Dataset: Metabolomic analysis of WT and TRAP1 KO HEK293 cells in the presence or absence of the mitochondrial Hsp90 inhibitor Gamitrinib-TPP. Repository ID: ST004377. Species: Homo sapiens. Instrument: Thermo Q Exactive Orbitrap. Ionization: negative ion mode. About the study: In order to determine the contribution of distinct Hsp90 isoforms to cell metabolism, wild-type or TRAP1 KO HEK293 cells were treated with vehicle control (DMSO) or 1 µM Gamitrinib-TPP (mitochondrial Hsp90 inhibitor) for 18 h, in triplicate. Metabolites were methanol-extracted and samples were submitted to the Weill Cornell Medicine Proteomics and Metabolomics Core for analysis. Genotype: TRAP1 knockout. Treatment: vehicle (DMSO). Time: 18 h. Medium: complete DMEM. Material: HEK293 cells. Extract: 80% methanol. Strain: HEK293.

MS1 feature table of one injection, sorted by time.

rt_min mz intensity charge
14.69 408.869 3.7e4 -
14.69 394.924 3.5e4 -
14.69 236.894 3.1e4 -
14.69 119.039 2.8e4 -
14.69 336.859 2.8e4 -
14.69 120.032 2.5e4 -
14.69 358.850 2.5e4 -
14.71 178.963 1.8e5 -
14.71 196.932 1.2e5 -
14.71 324.919 9.3e4 -
14.71 97.960 9.1e4 -
14.71 195.927 9.0e4 -
14.71 350.891 8.9e4 -
14.71 535.085 7.7e4 2
14.71 148.965 6.7e4 -
14.71 118.942 6.3e4 -
14.71 260.873 5.8e4 -
14.71 336.869 5.6e4 -
14.71 218.905 5.5e4 -
14.71 232.884 4.9e4 -
14.71 238.892 4.7e4 -
14.71 254.895 4.0e4 -
14.73 254.904 3.1e5 -
14.73 272.915 2.9e5 -
14.73 238.901 2.1e5 -
14.73 218.945 1.5e5 -
14.73 176.917 5.6e4 -
14.73 252.463 4.9e4 -
14.73 342.920 3.4e4 -
14.73 298.922 3.3e4 -
14.73 218.914 3.1e4 -
14.73 372.985 2.7e4 -
14.73 131.091 2.5e4 -
14.75 442.017 1.5e5 -
14.75 386.096 9.1e4 2
14.75 332.881 8.5e4 -
14.75 604.073 7.9e4 -
14.75 316.878 4.2e4 -
14.75 217.948 4.1e4 -
14.75 580.935 3.0e4 -
14.78 240.977 1.3e5 -
14.78 564.955 8.2e4 1
14.78 272.930 5.5e4 -
14.78 331.892 4.9e4 -
14.78 282.473 4.8e4 -
14.78 314.871 4.5e4 -
14.78 140.967 4.2e4 -
14.78 155.035 2.7e4 -
14.78 282.971 2.6e4 -
14.80 350.900 1.0e5 -
14.80 624.908 4.3e4 -
14.80 252.960 2.7e4 -
14.80 773.211 2.7e4 -
14.82 251.962 2.3e5 -
14.82 602.924 9.1e4 -
14.82 96.964 4.9e4 -
14.82 118.041 2.7e4 -
14.82 96.973 2.7e4 -
14.84 275.018 2.8e5 1
14.84 504.944 2.3e5 1
14.84 281.972 2.0e5 -
14.84 526.926 9.8e4 -
14.84 300.951 5.1e4 -
14.84 336.016 3.2e4 -
14.84 520.917 2.9e4 -
14.84 273.002 2.9e4 -
14.86 262.963 3.8e4 -
14.89 200.986 2.9e5 -
14.89 246.062 1.0e5 -
14.89 354.062 7.0e4 -
14.89 646.890 4.0e4 -
14.89 332.890 3.4e4 -
14.89 205.072 2.7e4 -
14.89 315.880 2.7e4 -
14.91 314.880 2.3e5 -
14.91 137.941 2.2e5 -
14.91 254.991 1.9e5 -
14.91 269.942 9.4e4 -
14.91 437.142 5.0e4 -
14.91 374.847 4.8e4 -
14.91 162.956 4.7e4 -
14.91 358.887 3.0e4 -
14.91 202.943 2.9e4 -
14.91 186.934 2.6e4 -
14.91 244.986 2.4e4 -
14.93 175.947 2.1e5 -
14.93 390.869 1.1e5 1
14.93 294.881 6.5e4 -
14.93 339.200 3.3e4 -
14.93 221.060 3.2e4 -
14.93 139.938 3.2e4 -
14.93 350.910 3.1e4 -
14.93 504.868 2.8e4 -
14.95 176.936 2.8e5 -
14.95 313.891 9.9e4 -
14.95 176.951 7.1e4 -
14.95 356.898 6.4e4 -
14.95 372.858 4.5e4 -
14.95 260.910 4.4e4 -
14.95 338.887 4.1e4 -
14.95 486.856 3.5e4 -
14.95 255.913 2.7e4 -
14.95 84.009 2.6e4 -
14.95 347.919 2.4e4 -
14.97 176.944 1.3e5 -
14.97 280.910 2.9e4 -
14.97 427.890 2.8e4 -
14.97 154.997 2.8e4 -
14.97 124.052 2.6e4 -
15.00 290.968 8.1e4 -
15.00 135.032 4.6e4 -
15.00 136.965 2.7e4 -
15.02 380.935 5.4e4 -
15.02 396.854 4.7e4 -
15.02 91.030 3.6e4 -
15.02 281.981 3.3e4 -
15.02 161.036 2.5e4 -
15.02 456.846 2.4e4 -
15.04 423.126 2.9e5 1
15.04 325.071 3.3e4 -
15.06 402.011 1.3e5 -
15.06 503.960 8.3e4 -
15.06 449.952 3.7e4 -
15.06 141.023 3.3e4 -
15.06 601.939 3.0e4 -
15.06 119.039 2.8e4 -
15.08 190.952 6.9e4 -
15.08 525.941 3.7e4 -
15.08 528.926 2.9e4 -
15.08 129.970 2.5e4 -
15.11 191.011 2.7e5 -
15.11 191.027 2.0e5 -
15.11 281.480 1.4e5 -
15.11 191.008 1.1e5 -
15.11 119.031 3.1e4 -
15.11 96.966 2.8e4 -
15.13 293.998 1.5e5 -
15.13 191.089 8.1e4 -
15.13 191.034 6.9e4 -
15.13 451.949 4.2e4 -
15.13 191.001 3.6e4 -
15.13 240.485 2.9e4 -
15.13 156.013 2.7e4 -
15.15 332.961 3.6e4 -
15.15 250.987 2.5e4 -
15.17 273.011 5.4e4 -
15.17 374.967 4.9e4 -
15.17 295.005 4.1e4 -
15.17 179.976 2.5e4 -
15.17 162.031 2.4e4 -
15.19 371.975 1.9e5 -
15.19 213.002 8.3e4 -
15.19 310.979 6.6e4 -
15.19 273.023 3.0e4 -
15.19 82.030 2.8e4 -
15.19 144.981 2.4e4 -
15.21 450.949 1.5e5 -
15.21 191.032 9.4e4 -
15.21 502.930 5.9e4 -
15.24 409.110 1.7e5 -
15.24 85.030 1.5e5 -
15.24 191.004 4.2e4 -
15.24 295.996 3.7e4 -
15.24 182.046 2.4e4 -
15.26 191.039 2.9e4 -
15.26 358.055 2.7e4 -
15.26 248.974 2.4e4 -
15.28 78.959 2.5e5 -
15.28 131.083 2.1e5 -
15.28 189.041 4.7e4 -
15.28 140.047 2.8e4 -
15.30 360.971 1.0e5 -
15.30 480.930 3.7e4 -
15.32 262.057 5.9e4 -
15.32 304.061 5.6e4 -
15.32 458.948 3.2e4 -
15.35 305.048 6.5e4 -
15.35 154.062 4.1e4 -
15.35 213.086 2.5e4 -
15.37 320.914 5.3e4 -
15.37 190.952 4.7e4 -
15.37 191.092 3.8e4 -
15.37 117.031 3.2e4 -
15.37 205.072 2.5e4 -
15.37 199.947 2.5e4 -
15.39 480.829 3.4e4 -
15.39 138.988 2.6e4 -
15.39 398.956 2.4e4 -
15.41 276.950 3.8e4 -
15.41 141.011 3.6e4 -
15.41 122.033 2.5e4 -
15.41 402.917 2.5e4 -
15.41 111.031 2.4e4 -
15.43 339.992 5.2e4 -
15.43 188.057 2.4e4 -
15.46 238.911 4.8e4 -
15.46 274.907 3.6e4 -
15.48 78.959 2.4e5 -
15.48 175.025 6.9e4 -
15.48 155.010 3.7e4 -
15.48 191.035 3.1e4 -
15.48 194.989 2.9e4 -
15.48 166.051 2.5e4 -
15.50 334.928 4.1e4 -
15.50 265.148 3.5e4 -
15.50 358.870 3.5e4 -
15.52 372.857 5.1e4 -
15.52 232.953 2.9e4 -
15.54 278.932 5.7e4 -
15.54 140.994 2.5e4 -
15.54 164.957 2.5e4 -
15.57 236.911 7.2e4 -
15.57 294.881 6.5e4 -
15.57 314.889 6.0e4 -
15.57 352.938 3.2e4 -
15.57 372.883 2.7e4 -
15.57 288.950 2.7e4 -
15.59 286.068 1.1e5 -
15.59 402.056 5.4e4 -
15.59 76.970 3.7e4 -
15.59 190.018 3.4e4 -
15.59 220.887 3.2e4 -
15.59 380.881 2.6e4 -
15.61 369.000 5.0e4 -
15.61 339.200 2.9e4 -
15.63 356.910 3.6e4 -
15.63 129.970 2.7e4 -
15.65 154.966 2.0e5 -
15.65 331.901 1.2e5 -
15.65 169.098 7.8e4 -
15.65 138.980 3.3e4 -
15.65 174.939 3.2e4 -
15.65 428.887 2.5e4 -
15.67 253.924 2.3e5 1
15.67 270.935 1.5e5 -
15.67 408.879 1.5e5 1
15.67 390.869 1.3e5 1
15.67 426.890 1.3e5 -
15.67 235.913 1.1e5 -
15.67 332.899 7.9e4 -
15.67 256.950 6.5e4 -
15.67 349.912 6.0e4 -
15.70 260.976 2.6e5 -
15.70 216.981 6.3e4 -
15.70 350.909 4.2e4 -
15.70 486.856 3.6e4 -
15.72 342.896 2.6e4 -
15.72 199.947 2.4e4 -
15.74 254.921 1.5e5 -
15.76 307.081 4.9e4 -
15.76 410.878 2.9e4 -
15.76 236.918 2.6e4 -
15.78 191.029 7.4e4 -
15.78 155.008 3.7e4 -
15.78 186.933 3.0e4 -
15.78 89.027 2.6e4 -
15.78 234.921 2.5e4 -
15.78 170.082 2.4e4 -
15.81 186.519 3.8e4 -
15.83 139.938 2.9e4 -
15.85 543.966 6.1e4 -
15.85 166.054 3.7e4 -
15.85 174.939 2.7e4 -
15.87 154.975 7.4e4 -
15.87 301.484 5.6e4 -
15.87 141.011 4.1e4 -
15.87 504.867 3.3e4 -
15.87 565.950 3.1e4 -
15.89 521.984 2.6e5 1
15.89 442.018 9.2e4 -
15.89 271.473 5.8e4 -
15.92 412.887 3.4e4 -
15.92 411.888 3.3e4 -
15.92 427.889 2.9e4 -
15.92 164.952 2.6e4 -
15.92 494.867 2.5e4 -
15.94 78.959 2.3e5 -
15.94 122.033 2.5e4 -
15.96 202.943 3.2e4 -
15.96 446.964 2.9e4 -
15.98 408.891 5.3e4 -
15.98 414.888 4.4e4 -
15.98 492.865 2.7e4 -
15.98 129.970 2.6e4 -
16.00 240.871 1.4e5 -
16.00 162.894 4.7e4 -
16.00 156.895 4.0e4 -
16.00 155.008 3.5e4 -
16.00 91.029 3.2e4 -
16.03 318.848 4.1e4 -
16.03 131.986 3.4e4 -
16.03 404.132 2.9e4 -
16.03 152.047 2.6e4 -
16.03 140.995 2.6e4 -
16.03 182.046 2.5e4 -
16.03 134.025 2.5e4 -
16.03 408.901 2.5e4 -
16.05 282.958 1.7e5 -
16.05 237.871 9.6e4 -
16.05 184.938 7.9e4 -
16.05 239.872 5.6e4 -
16.05 242.873 5.4e4 -
16.05 200.955 3.6e4 -
16.05 160.893 3.4e4 -
16.05 312.823 2.5e4 -
16.07 162.956 5.4e4 -
16.07 352.849 3.6e4 -
16.09 238.870 1.1e5 -
16.09 236.871 6.2e4 -
16.09 159.894 4.2e4 -
16.09 474.844 3.8e4 -
16.09 154.997 3.5e4 -
16.09 396.866 3.4e4 -
16.09 315.849 3.3e4 -
16.11 274.873 1.3e5 -
16.11 234.872 8.3e4 -
16.11 390.116 5.8e4 -
16.11 275.872 2.5e4 -
16.14 289.010 1.3e5 -
16.14 169.087 3.8e4 -
16.14 316.847 3.2e4 -
16.16 579.030 2.3e5 1
16.16 194.897 3.3e4 -
16.16 194.915 3.1e4 -
16.16 122.033 2.6e4 -
16.18 300.001 5.3e4 -
16.18 402.995 5.0e4 -
16.20 376.100 7.2e4 -
16.20 601.012 5.2e4 -
16.20 342.979 3.6e4 -
16.20 175.025 3.5e4 -
16.20 622.997 3.2e4 -
16.22 197.895 3.1e4 -
16.25 230.013 3.8e4 -
16.25 114.936 3.2e4 -
16.27 194.915 2.9e4 -
16.27 160.044 2.6e4 -
16.29 135.031 2.8e4 -
16.29 232.903 2.5e4 -
16.31 126.056 1.1e5 -
16.31 115.023 4.4e4 -
16.31 141.011 3.7e4 -
16.31 163.040 3.1e4 -
16.38 241.086 1.7e5 -
16.38 146.096 3.4e4 -
16.38 233.031 3.2e4 -
16.40 309.105 6.6e4 -
16.40 243.075 5.6e4 -
16.40 155.009 3.3e4 -
16.40 391.108 3.0e4 -
16.40 111.031 2.7e4 -
16.42 385.016 5.2e4 -
16.42 212.929 3.4e4 -
16.42 172.965 2.9e4 -
16.42 119.039 2.7e4 -
16.44 209.934 1.2e5 -
16.44 347.060 8.6e4 -
16.44 321.060 6.6e4 -
16.44 211.931 4.9e4 -
16.44 135.031 3.8e4 -
16.44 467.019 2.7e4 -
16.44 429.064 2.6e4 -
16.47 172.950 3.4e4 -
16.47 160.062 2.8e4 -
16.47 369.042 2.6e4 -
16.49 313.186 9.0e4 -
16.49 203.057 6.3e4 -
16.49 379.030 2.5e4 -
16.51 286.912 2.5e5 -
16.51 235.954 1.3e5 -
16.51 397.041 7.7e4 1
16.53 265.057 1.5e5 -
16.53 313.931 4.9e4 -
16.53 185.091 3.2e4 -
16.53 194.915 2.8e4 -
16.53 293.891 2.7e4 -
16.53 339.200 2.4e4 -
16.55 288.909 1.0e5 -
16.60 91.030 3.5e4 -
16.60 141.023 3.5e4 -
16.60 194.915 3.1e4 -
16.60 175.954 2.6e4 -
16.64 155.947 4.2e4 -
16.64 364.889 3.0e4 -
16.64 205.072 3.0e4 -
16.66 167.046 2.9e4 -
16.69 135.031 3.5e4 -
16.69 162.956 3.4e4 -
16.71 287.912 4.1e4 -
16.71 156.944 2.8e4 -
16.71 310.957 2.6e4 -
16.71 102.031 2.5e4 -
16.73 76.970 3.0e4 -
16.82 141.013 3.5e4 -
16.82 332.899 3.5e4 -
16.82 141.022 3.3e4 -
16.82 172.965 3.2e4 -
16.82 155.008 3.2e4 -
16.82 284.268 2.6e4 -
16.82 292.017 2.5e4 -
